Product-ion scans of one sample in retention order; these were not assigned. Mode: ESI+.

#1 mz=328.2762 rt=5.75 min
159.067, int 895 | 188.071, int 368 | 190.034, int 895 | 193.131, int 474 | 203.025, int 333 | 221.064, int 579 | 243.051, int 386 | 273.113, int 456 | 326.245, int 1000

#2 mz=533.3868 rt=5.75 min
72.057, int 39 | 81.071, int 45 | 84.089, int 45 | 85.038, int 43 | 89.016, int 36 | 93.069, int 112 | 95.087, int 36 | 97.104, int 90 | 107.089, int 69 | 111.110, int 40 | 113.090, int 35 | 130.131, int 46 | 135.119, int 212 | 139.149, int 46 | 143.128, int 34 | 153.128, int 1000 | 154.133, int 74 | 157.119, int 46 | 163.150, int 717 | 164.151, int 93 | 171.137, int 650 | 181.159, int 894 | 182.167, int 130 | 189.147, int 43 | 199.170, int 490 | 200.172, int 57 | 201.184, int 32 | 264.160, int 32 | 349.404, int 53 | 363.167, int 38 | 421.349, int 39 | 475.282, int 32

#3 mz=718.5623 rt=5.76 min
85.103, int 75 | 97.108, int 92 | 109.112, int 98 | 167.141, int 64 | 199.174, int 70 | 239.237, int 176 | 247.253, int 101 | 251.046, int 78 | 265.257, int 117 | 282.278, int 70 | 293.122, int 95 | 302.960, int 61 | 309.317, int 59 | 313.270, int 75 | 321.279, int 67 | 339.279, int 84 | 393.157, int 73 | 575.507, int 89 | 576.513, int 45 | 577.522, int 1000 | 578.520, int 291 | 580.553, int 53 | 664.607, int 75

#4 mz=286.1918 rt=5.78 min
133.056, int 45 | 134.102, int 34 | 144.083, int 50 | 146.060, int 118 | 147.071, int 57 | 159.071, int 34 | 162.063, int 37 | 172.089, int 53 | 174.057, int 94 | 175.065, int 759 | 176.062, int 84 | 177.047, int 53 | 185.163, int 47 | 186.057, int 1000 | 187.059, int 37 | 188.068, int 107 | 188.185, int 39 | 189.083, int 61 | 190.087, int 42 | 199.103, int 99 | 200.066, int 99 | 201.082, int 32 | 202.085, int 65 | 223.050, int 42 | 226.087, int 40 | 228.104, int 31 | 241.276, int 44 | 283.770, int 40 | 284.328, int 48

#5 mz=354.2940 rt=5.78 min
159.078, int 155 | 172.075, int 1000 | 173.082, int 393 | 179.141, int 161 | 186.082, int 193 | 220.184, int 168 | 228.143, int 245 | 311.304, int 148 | 316.125, int 142 | 352.266, int 600

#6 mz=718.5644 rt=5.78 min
81.071, int 84 | 95.094, int 59 | 135.108, int 47 | 157.016, int 61 | 171.137, int 111 | 195.174, int 59 | 239.240, int 61 | 263.239, int 86 | 265.255, int 118 | 282.275, int 76 | 283.287, int 69 | 308.286, int 49 | 310.315, int 76 | 313.277, int 147 | 314.292, int 47 | 321.280, int 54 | 340.313, int 49 | 355.290, int 115 | 427.324, int 86 | 428.088, int 54 | 438.290, int 54 | 441.057, int 59 | 575.502, int 32 | 576.498, int 64 | 576.613, int 61 | 577.341, int 52 | 577.519, int 1000 | 577.654, int 81 | 578.525, int 162 | 579.525, int 256 | 651.673, int 69

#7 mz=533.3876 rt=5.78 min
69.070, int 32 | 83.090, int 110 | 95.084, int 67 | 97.068, int 87 | 99.081, int 32 | 107.087, int 119 | 109.099, int 92 | 111.118, int 98 | 115.084, int 36 | 121.103, int 85 | 129.093, int 66 | 135.119, int 309 | 136.120, int 54 | 153.128, int 1000 | 154.134, int 55 | 163.149, int 633 | 164.153, int 54 | 171.140, int 470 | 172.139, int 41 | 181.161, int 869 | 182.169, int 79 | 199.170, int 394 | 200.177, int 44 | 200.896, int 33

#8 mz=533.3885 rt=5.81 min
71.055, int 32 | 81.071, int 47 | 83.089, int 30 | 93.073, int 66 | 95.086, int 85 | 97.092, int 37 | 107.087, int 59 | 109.103, int 82 | 111.114, int 78 | 121.104, int 94 | 125.101, int 48 | 135.118, int 286 | 143.105, int 32 | 153.129, int 1000 | 154.131, int 103 | 163.149, int 580 | 164.154, int 67 | 171.139, int 593 | 181.160, int 849 | 182.159, int 96 | 199.169, int 430 | 200.173, int 61

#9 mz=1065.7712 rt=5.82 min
85.032, int 108 | 99.080, int 33 | 111.045, int 50 | 130.065, int 32 | 135.119, int 48 | 147.061, int 90 | 153.129, int 339 | 154.139, int 32 | 163.148, int 84 | 171.071, int 73 | 171.140, int 743 | 172.144, int 31 | 181.157, int 608 | 182.165, int 88 | 189.148, int 451 | 193.077, int 34 | 199.169, int 1000 | 199.244, int 31 | 200.172, int 180 | 201.172, int 31 | 217.182, int 330 | 218.180, int 44 | 239.095, int 148 | 257.105, int 46 | 275.110, int 98 | 276.117, int 32 | 293.125, int 324 | 351.295, int 38 | 369.297, int 274 | 387.314, int 308 | 388.314, int 91 | 555.349, int 39 | 603.442, int 31 | 685.466, int 31

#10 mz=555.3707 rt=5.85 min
165.161, int 78 | 169.051, int 159 | 182.165, int 78 | 187.053, int 162 | 198.096, int 75 | 211.131, int 581 | 239.162, int 478 | 253.130, int 97 | 256.161, int 104 | 269.166, int 62 | 286.201, int 123 | 322.216, int 75 | 357.185, int 861 | 358.178, int 55 | 385.224, int 412 | 394.308, int 62 | 407.272, int 65 | 409.295, int 1000 | 410.288, int 370 | 411.292, int 133 | 451.247, int 104 | 452.331, int 78 | 485.339, int 65 | 494.396, int 104 | 551.634, int 68

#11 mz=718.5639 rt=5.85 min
95.085, int 93 | 111.112, int 88 | 113.096, int 88 | 123.117, int 90 | 135.115, int 93 | 150.136, int 62 | 165.160, int 75 | 185.154, int 47 | 191.187, int 62 | 220.221, int 57 | 239.230, int 62 | 251.186, int 83 | 256.140, int 60 | 265.249, int 122 | 280.279, int 62 | 282.278, int 60 | 288.199, int 50 | 308.298, int 172 | 313.281, int 85 | 314.279, int 50 | 321.279, int 57 | 369.192, int 55 | 374.292, int 88 | 385.172, int 80 | 387.302, int 47 | 520.265, int 57 | 575.506, int 62 | 577.514, int 1000 | 578.518, int 488 | 579.609, int 95 | 589.215, int 57

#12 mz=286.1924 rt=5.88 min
146.065, int 315 | 147.070, int 67 | 154.066, int 73 | 158.063, int 78 | 171.070, int 73 | 172.109, int 51 | 174.051, int 59 | 175.065, int 873 | 176.070, int 132 | 184.072, int 151 | 185.078, int 113 | 186.057, int 1000 | 187.054, int 57 | 188.071, int 410 | 189.081, int 51 | 193.069, int 67 | 196.074, int 108 | 198.086, int 216 | 199.072, int 51 | 200.069, int 65 | 201.073, int 51 | 202.089, int 172 | 203.087, int 154 | 226.116, int 70 | 244.145, int 67 | 270.171, int 92 | 284.325, int 151

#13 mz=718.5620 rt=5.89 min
81.077, int 80 | 113.099, int 58 | 135.122, int 42 | 177.015, int 48 | 216.070, int 70 | 239.230, int 56 | 241.236, int 38 | 247.072, int 96 | 265.253, int 189 | 266.257, int 68 | 282.277, int 44 | 308.304, int 54 | 309.294, int 58 | 333.993, int 46 | 352.760, int 56 | 354.270, int 56 | 454.273, int 50 | 472.064, int 40 | 515.523, int 68 | 521.255, int 40 | 556.360, int 38 | 575.503, int 159 | 576.500, int 90 | 577.521, int 1000 | 578.523, int 424 | 579.536, int 169

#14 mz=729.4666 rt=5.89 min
239.161, int 368 | 251.237, int 133 | 253.069, int 114 | 308.308, int 133 | 315.106, int 554 | 317.100, int 187 | 333.132, int 133 | 385.215, int 108 | 386.224, int 175 | 399.031, int 121 | 437.327, int 807 | 438.325, int 368 | 513.268, int 121 | 531.273, int 277 | 532.300, int 114 | 560.317, int 108 | 583.378, int 181 | 584.398, int 78 | 589.522, int 127 | 590.517, int 307 | 591.540, int 108 | 685.436, int 1000 | 686.429, int 958 | 687.412, int 229 | 687.694, int 127 | 688.455, int 121

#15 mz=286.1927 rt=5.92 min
130.066, int 94 | 146.066, int 230 | 147.067, int 162 | 159.067, int 84 | 170.063, int 89 | 174.055, int 71 | 175.064, int 597 | 176.067, int 55 | 184.072, int 50 | 185.081, int 73 | 186.058, int 1000 | 187.055, int 162 | 188.073, int 147 | 189.079, int 194 | 191.090, int 63 | 200.070, int 105 | 201.079, int 175 | 202.093, int 120 | 212.106, int 76 | 244.165, int 55 | 244.813, int 63 | 247.242, int 63 | 270.192, int 76

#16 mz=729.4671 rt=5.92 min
89.058, int 114 | 111.045, int 118 | 169.056, int 86 | 187.093, int 82 | 237.253, int 147 | 239.161, int 127 | 260.166, int 78 | 265.249, int 102 | 307.123, int 86 | 315.104, int 869 | 316.109, int 241 | 334.179, int 86 | 335.112, int 224 | 345.234, int 102 | 353.322, int 90 | 384.160, int 122 | 385.227, int 171 | 437.196, int 86 | 437.326, int 1000 | 438.103, int 114 | 438.335, int 216 | 439.286, int 110 | 448.301, int 114 | 461.269, int 143 | 531.283, int 563 | 532.286, int 90 | 533.271, int 151 | 583.388, int 204 | 584.383, int 90 | 585.385, int 118 | 589.520, int 220 | 599.269, int 94 | 685.442, int 690 | 686.440, int 853 | 687.441, int 114 | 688.508, int 78

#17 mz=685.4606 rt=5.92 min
128.103, int 187 | 212.134, int 94 | 233.108, int 128 | 286.180, int 108 | 289.207, int 133 | 353.266, int 1000 | 354.269, int 379 | 364.018, int 113 | 364.249, int 99 | 418.072, int 133 | 419.141, int 133 | 526.332, int 103 | 529.759, int 138 | 571.100, int 99 | 607.489, int 113 | 608.426, int 133 | 610.509, int 123 | 683.438, int 94

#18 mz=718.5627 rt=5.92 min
97.099, int 71 | 107.091, int 93 | 109.099, int 74 | 123.117, int 57 | 137.138, int 83 | 139.138, int 57 | 153.126, int 67 | 155.025, int 52 | 171.178, int 67 | 221.226, int 57 | 239.241, int 185 | 245.242, int 57 | 265.257, int 161 | 282.274, int 100 | 284.264, int 45 | 295.254, int 67 | 308.292, int 104 | 313.272, int 171 | 314.314, int 52 | 321.279, int 59 | 339.332, int 93 | 340.295, int 74 | 378.236, int 102 | 575.525, int 67 | 576.510, int 71 | 577.520, int 1000 | 578.523, int 344 | 579.518, int 95 | 580.538, int 45

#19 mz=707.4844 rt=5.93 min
81.071, int 158 | 85.031, int 153 | 111.050, int 108 | 112.082, int 79 | 121.106, int 84 | 123.119, int 187 | 127.038, int 87 | 139.123, int 74 | 149.060, int 87 | 153.055, int 132 | 153.133, int 355 | 157.047, int 79 | 163.148, int 297 | 164.155, int 247 | 171.143, int 105 | 177.159, int 92 | 179.073, int 84 | 181.159, int 1000 | 182.165, int 226 | 189.139, int 95 | 193.078, int 89 | 199.171, int 945 | 201.077, int 89 | 209.198, int 97 | 210.198, int 108 | 217.177, int 142 | 227.203, int 116 | 228.200, int 89 | 239.090, int 105 | 245.212, int 103 | 257.099, int 174 | 275.118, int 79 | 293.128, int 218 | 376.812, int 89 | 377.989, int 76 | 562.360, int 74

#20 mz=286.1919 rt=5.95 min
104.053, int 80 | 130.070, int 128 | 141.918, int 87 | 146.059, int 201 | 148.050, int 54 | 159.067, int 149 | 160.073, int 64 | 162.063, int 78 | 172.072, int 45 | 173.085, int 64 | 174.055, int 92 | 175.063, int 709 | 176.070, int 170 | 183.070, int 80 | 184.080, int 66 | 186.056, int 1000 | 187.060, int 496 | 188.073, int 350 | 189.080, int 175 | 199.102, int 54 | 200.069, int 125 | 202.088, int 97 | 240.138, int 71

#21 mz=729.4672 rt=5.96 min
183.182, int 79 | 184.080, int 47 | 239.171, int 81 | 240.178, int 76 | 293.133, int 81 | 315.151, int 59 | 319.249, int 49 | 363.191, int 66 | 395.271, int 66 | 407.002, int 106 | 436.330, int 86 | 437.328, int 52 | 570.385, int 54 | 583.375, int 54 | 589.533, int 52 | 590.506, int 61 | 591.532, int 42 | 592.485, int 47 | 685.434, int 1000 | 686.450, int 793 | 687.452, int 258 | 688.452, int 59 | 703.428, int 59 | 727.436, int 61

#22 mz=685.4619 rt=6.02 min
283.265, int 222 | 353.268, int 1000 | 354.298, int 476 | 423.183, int 214 | 577.501, int 230 | 643.465, int 230 | 682.422, int 191

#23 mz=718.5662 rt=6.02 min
95.087, int 33 | 96.084, int 47 | 97.099, int 43 | 107.085, int 33 | 109.099, int 49 | 111.119, int 32 | 123.117, int 55 | 124.017, int 42 | 125.105, int 35 | 137.138, int 40 | 151.145, int 115 | 163.152, int 43 | 190.034, int 36 | 208.180, int 33 | 239.235, int 78 | 265.253, int 37 | 282.276, int 78 | 308.297, int 49 | 314.280, int 36 | 325.279, int 32 | 339.298, int 68 | 365.113, int 44 | 391.264, int 31 | 575.221, int 40 | 575.492, int 71 | 576.502, int 64 | 577.520, int 1000 | 578.515, int 345 | 579.531, int 117 | 583.541, int 33 | 665.099, int 43

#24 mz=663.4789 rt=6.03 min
247.012, int 54 | 277.183, int 83 | 288.189, int 80 | 328.083, int 80 | 349.237, int 114 | 379.254, int 68 | 383.137, int 339 | 384.148, int 66 | 439.202, int 481 | 440.194, int 228 | 495.267, int 1000 | 496.266, int 239 | 497.250, int 60 | 551.331, int 542 | 552.333, int 479 | 553.328, int 54 | 574.777, int 57 | 607.393, int 217 | 608.409, int 131 | 612.385, int 54 | 660.302, int 37 | 663.473, int 91

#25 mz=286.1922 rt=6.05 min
130.065, int 89 | 132.079, int 103 | 146.057, int 54 | 147.090, int 92 | 160.073, int 129 | 174.060, int 229 | 175.063, int 894 | 176.098, int 89 | 182.096, int 66 | 184.071, int 117 | 186.057, int 1000 | 187.056, int 221 | 188.071, int 307 | 189.070, int 54 | 198.087, int 83 | 199.115, int 69 | 200.069, int 115 | 201.078, int 95 | 202.088, int 86 | 207.141, int 83 | 214.086, int 112 | 227.123, int 80 | 284.171, int 52

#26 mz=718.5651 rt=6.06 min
95.087, int 52 | 109.099, int 96 | 135.115, int 32 | 163.152, int 38 | 216.060, int 42 | 226.960, int 32 | 239.232, int 34 | 240.236, int 75 | 247.242, int 39 | 265.257, int 58 | 266.265, int 34 | 275.107, int 34 | 282.271, int 62 | 286.171, int 41 | 300.192, int 39 | 308.296, int 39 | 313.274, int 45 | 314.268, int 45 | 315.275, int 46 | 321.279, int 73 | 322.285, int 37 | 339.293, int 132 | 340.298, int 34 | 368.335, int 44 | 574.593, int 34 | 575.503, int 82 | 577.517, int 1000 | 578.521, int 328 | 579.515, int 148 | 641.040, int 48

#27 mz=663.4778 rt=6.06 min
251.045, int 35 | 266.256, int 36 | 307.113, int 40 | 309.204, int 35 | 327.075, int 97 | 363.156, int 36 | 370.687, int 41 | 381.304, int 40 | 383.140, int 366 | 384.134, int 43 | 385.172, int 33 | 434.255, int 36 | 439.204, int 375 | 439.851, int 35 | 440.215, int 91 | 495.265, int 1000 | 496.262, int 137 | 506.358, int 38 | 551.323, int 538 | 551.858, int 36 | 552.327, int 183 | 554.362, int 41 | 607.388, int 144 | 608.387, int 134 | 609.383, int 69 | 661.296, int 64

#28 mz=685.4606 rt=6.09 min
243.946, int 513 | 259.159, int 568 | 305.762, int 1000 | 331.098, int 513 | 384.153, int 811 | 393.258, int 568 | 439.197, int 595 | 496.255, int 1000 | 593.013, int 621

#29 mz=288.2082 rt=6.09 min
119.077, int 52 | 144.052, int 46 | 146.064, int 175 | 147.059, int 46 | 148.066, int 77 | 159.075, int 48 | 161.042, int 101 | 172.099, int 52 | 175.063, int 1000 | 176.062, int 83 | 184.072, int 46 | 186.057, int 372 | 187.052, int 92 | 188.072, int 151 | 189.076, int 129 | 192.064, int 68 | 198.806, int 46 | 200.075, int 42 | 202.099, int 42 | 210.097, int 44 | 212.125, int 44 | 214.079, int 81 | 285.328, int 42 | 286.178, int 599

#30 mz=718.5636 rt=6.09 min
95.089, int 57 | 96.091, int 98 | 97.099, int 72 | 99.119, int 60 | 109.106, int 89 | 111.119, int 74 | 121.096, int 74 | 123.117, int 105 | 135.117, int 45 | 149.138, int 53 | 177.167, int 91 | 199.120, int 72 | 209.201, int 55 | 221.225, int 55 | 223.230, int 50 | 239.239, int 129 | 247.222, int 98 | 265.261, int 53 | 282.274, int 129 | 283.286, int 53 | 308.288, int 218 | 309.314, int 62 | 313.279, int 151 | 314.280, int 103 | 339.288, int 136 | 420.264, int 91 | 462.295, int 55 | 544.903, int 105 | 575.495, int 220 | 576.527, int 55 | 577.516, int 1000 | 578.517, int 763 | 579.530, int 122 | 659.276, int 67 | 699.224, int 74 | 716.982, int 93

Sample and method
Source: Pseudomonas aeruginosa
Mass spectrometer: microTOF LC
Preparation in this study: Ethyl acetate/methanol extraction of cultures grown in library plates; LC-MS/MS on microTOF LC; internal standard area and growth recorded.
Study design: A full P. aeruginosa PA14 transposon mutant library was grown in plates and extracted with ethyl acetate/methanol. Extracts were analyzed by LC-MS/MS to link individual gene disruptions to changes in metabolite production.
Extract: ethyl acetate/methanol
Strain: PA14
Genotype: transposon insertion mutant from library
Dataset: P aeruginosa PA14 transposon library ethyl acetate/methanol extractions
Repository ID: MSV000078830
